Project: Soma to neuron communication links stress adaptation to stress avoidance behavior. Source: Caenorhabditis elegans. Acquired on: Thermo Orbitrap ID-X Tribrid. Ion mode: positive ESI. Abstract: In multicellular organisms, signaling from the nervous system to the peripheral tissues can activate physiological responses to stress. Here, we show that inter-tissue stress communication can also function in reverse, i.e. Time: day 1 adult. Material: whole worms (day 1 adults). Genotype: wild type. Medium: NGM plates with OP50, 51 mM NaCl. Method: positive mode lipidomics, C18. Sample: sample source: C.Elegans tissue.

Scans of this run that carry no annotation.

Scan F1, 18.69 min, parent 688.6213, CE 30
m/z	Intensity
73.9683	2.1
73.9736	2.2
89.0529	2.4
89.0596	9.4
95.9494	1.9
133.0862	6.1
266.1133	2.2
316.3566	2.2
688.6243	100.0

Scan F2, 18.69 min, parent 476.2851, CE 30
m/z	Intensity
88.1119	100.0
102.1275	44.7
180.9232	32.4
184.8751	30.2
391.0017	33.9

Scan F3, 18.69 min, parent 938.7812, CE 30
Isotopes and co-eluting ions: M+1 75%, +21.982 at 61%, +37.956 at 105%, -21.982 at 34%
m/z	Intensity
171.0146	78.8
309.7322	94.7
370.1653	97.7
533.3926	100.0
576.3064	89.5
592.6274	94.5

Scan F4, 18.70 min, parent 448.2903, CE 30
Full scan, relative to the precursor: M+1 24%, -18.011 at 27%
m/z	Intensity
50.4970	9.0
57.7901	8.1
88.1119	100.0
111.0568	10.7
117.2801	10.3

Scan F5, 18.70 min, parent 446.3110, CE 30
m/z	Intensity
50.8966	12.6
88.1118	100.0
102.1275	35.1
167.1057	14.7

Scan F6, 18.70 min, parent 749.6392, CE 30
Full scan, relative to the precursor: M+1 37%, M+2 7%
m/z	Intensity
88.1119	100.0
106.8623	7.9
118.0041	7.9
258.8230	10.0
513.1829	8.8

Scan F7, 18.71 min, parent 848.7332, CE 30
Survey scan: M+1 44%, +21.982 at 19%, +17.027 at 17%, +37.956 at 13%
m/z	Intensity
95.0854	48.8
109.1010	42.8
121.1015	41.8
172.0551	39.1
184.0736	100.0
394.7929	40.1
431.0547	36.7
507.5705	43.1
545.4639	47.0
587.4994	56.1

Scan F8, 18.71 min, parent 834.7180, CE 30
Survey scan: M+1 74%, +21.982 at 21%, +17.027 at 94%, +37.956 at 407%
m/z	Intensity
127.4633	44.4
184.0743	100.0
223.1173	44.1
496.6494	40.9
575.5045	77.2

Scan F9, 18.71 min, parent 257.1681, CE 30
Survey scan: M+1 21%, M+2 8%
m/z	Intensity
85.0657	16.1
175.0908	24.8
205.1102	13.1
205.8901	15.1
208.7899	13.5
257.1676	100.0

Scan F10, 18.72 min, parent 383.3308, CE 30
m/z	Intensity
57.5384	23.5
88.1121	27.2
94.5114	25.9
137.7413	22.7
202.6742	23.2
383.3305	100.0

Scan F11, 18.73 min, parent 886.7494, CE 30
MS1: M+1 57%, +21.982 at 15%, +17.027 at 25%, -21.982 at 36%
m/z	Intensity
95.0855	65.1
131.8487	52.8
498.2859	48.4
549.4858	100.0
643.3638	48.2

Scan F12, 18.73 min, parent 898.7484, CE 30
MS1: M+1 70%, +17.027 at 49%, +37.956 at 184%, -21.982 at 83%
m/z	Intensity
95.0856	34.4
173.9488	34.6
184.0739	100.0
729.1737	36.6

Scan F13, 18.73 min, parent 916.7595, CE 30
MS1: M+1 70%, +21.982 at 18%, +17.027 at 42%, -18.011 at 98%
m/z	Intensity
151.9136	24.7
172.9127	22.5
293.2114	100.0
466.4171	25.2
589.5267	34.7
641.9463	26.5
746.3166	26.6

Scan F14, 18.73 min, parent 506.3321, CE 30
m/z	Intensity
59.0603	31.5
88.1118	100.0
217.2382	14.8
315.2255	18.2

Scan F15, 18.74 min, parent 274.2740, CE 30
m/z	Intensity
56.0202	13.8
58.7501	13.0
114.7405	12.6
165.3144	15.1
239.1296	17.8
274.2726	100.0

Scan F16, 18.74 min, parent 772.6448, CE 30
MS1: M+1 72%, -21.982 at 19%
m/z	Intensity
94.9822	27.0
123.1171	48.9
184.0735	100.0
321.0027	32.9
324.2707	26.0
473.3638	49.9
479.4102	36.5
488.1362	25.3
543.2601	27.2

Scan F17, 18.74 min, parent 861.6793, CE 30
m/z	Intensity
119.0854	17.6
135.1168	18.3
184.0730	100.0
681.8460	20.5

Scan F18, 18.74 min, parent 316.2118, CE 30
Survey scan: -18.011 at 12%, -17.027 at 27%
m/z	Intensity
55.9575	51.7
88.1120	100.0
103.1160	50.9
158.0803	52.6
316.2137	97.9

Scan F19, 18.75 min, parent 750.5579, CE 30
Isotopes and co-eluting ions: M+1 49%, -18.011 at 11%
m/z	Intensity
87.1982	3.0
88.1119	100.0
220.3429	3.2

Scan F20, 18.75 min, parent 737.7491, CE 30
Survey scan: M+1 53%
m/z	Intensity
102.1274	100.0
102.6510	2.9
125.2058	3.4
135.5150	3.3
154.9670	3.1
181.6981	3.2
187.6409	3.0
208.7870	2.8
209.4507	3.1

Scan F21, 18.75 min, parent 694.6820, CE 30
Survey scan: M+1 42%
m/z	Intensity
88.1118	51.0
250.2528	35.3
253.0225	29.5
373.6783	32.2
382.3619	28.9
409.3309	100.0

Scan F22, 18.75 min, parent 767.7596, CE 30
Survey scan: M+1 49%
m/z	Intensity
102.1275	100.0
132.1384	14.2
138.0576	7.0
168.0660	19.4

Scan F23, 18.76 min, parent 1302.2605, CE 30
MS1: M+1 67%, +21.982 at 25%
m/z	Intensity
135.0898	14.2
144.1229	14.9
238.2536	18.7
250.2535	100.0

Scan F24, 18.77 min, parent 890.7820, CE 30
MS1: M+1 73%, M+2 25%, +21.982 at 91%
m/z	Intensity
184.0740	100.0
293.2105	82.3
527.3979	38.6
773.6254	39.8

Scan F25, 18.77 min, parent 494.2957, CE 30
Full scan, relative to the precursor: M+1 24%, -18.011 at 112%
m/z	Intensity
59.9326	44.0
80.0783	41.0
88.1118	77.5
102.1276	100.0
376.3871	46.9

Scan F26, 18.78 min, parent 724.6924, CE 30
m/z	Intensity
88.1119	100.0
89.1155	7.2
108.8541	3.2
125.8468	3.3
175.8257	3.4
375.1203	3.0
440.0669	3.6

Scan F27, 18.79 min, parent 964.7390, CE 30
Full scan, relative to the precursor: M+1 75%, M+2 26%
m/z	Intensity
107.9922	89.4
152.8996	100.0
347.8436	98.3
347.8911	93.8

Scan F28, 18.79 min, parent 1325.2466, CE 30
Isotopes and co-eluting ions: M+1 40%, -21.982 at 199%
m/z	Intensity
318.7586	61.3
622.8193	80.2
658.6106	100.0
659.6124	83.4
934.3832	72.0
1214.1602	68.9

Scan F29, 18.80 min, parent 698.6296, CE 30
m/z	Intensity
250.2528	20.5
251.2359	8.2
268.2633	47.5
278.2840	16.4
286.2738	17.9
296.2946	40.0
314.3054	16.6
662.6437	29.0
680.6545	100.0
681.6580	7.9

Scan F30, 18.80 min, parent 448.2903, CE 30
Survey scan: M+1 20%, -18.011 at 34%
m/z	Intensity
52.3329	10.2
66.3206	10.6
82.5216	11.1
82.7760	10.1
87.2034	11.5
88.1118	100.0
97.3001	11.9
101.6189	12.8
113.0494	9.9
